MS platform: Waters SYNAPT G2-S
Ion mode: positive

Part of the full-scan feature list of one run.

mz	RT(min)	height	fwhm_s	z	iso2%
486.183	13.82	6.7e2	6	-	-
368.181	13.82	4.8e2	17	-	-
520.236	13.83	7.1e2	2	-	-
715.306	13.83	6.0e2	10	-	-
518.175	13.83	5.8e2	24	-	-
600.296	13.83	4.8e2	2	-	-
631.273	13.83	9.4e2	2	-	-
78.985	13.83	6.3e2	16	-	-
510.255	13.83	6.2e2	13	-	-
574.247	13.83	6.1e2	3	-	-
757.281	13.83	4.8e2	5	-	-
180.998	13.83	4.5e2	3	-	-
564.263	13.84	8.4e2	8	-	-
730.281	13.84	7.7e2	21	-	-
349.328	13.84	7.1e2	9	-	-
575.236	13.84	6.3e2	9	-	-
507.219	13.84	5.5e2	9	-	-
625.324	13.84	5.0e2	3	-	-
533.224	13.84	4.9e2	4	-	-
688.287	13.84	7.3e2	4	-	-
326.378	13.84	6.9e2	60	-	-
595.263	13.84	6.9e2	11	-	-
352.214	13.84	5.9e2	33	-	-
647.316	13.84	5.7e2	4	-	-
834.240	13.84	5.4e2	11	-	-
452.199	13.84	5.4e2	3	-	-
415.173	13.84	4.7e2	5	-	-
648.301	13.85	8.7e2	5	-	-
746.354	13.85	7.1e2	11	-	-
503.219	13.85	6.2e2	5	-	-
653.332	13.85	4.6e2	5	-	-
632.234	13.85	4.5e2	13	-	-
608.305	13.87	5.8e2	20	-	-
557.244	13.87	5.8e2	3	-	-
476.205	13.87	5.3e2	13	-	-
744.375	13.87	4.8e2	3	-	-
558.250	13.87	4.8e2	4	-	-
181.086	13.87	4.5e2	15	-	-
545.224	13.87	6.7e2	9	-	-
412.218	13.87	5.6e2	21	-	-
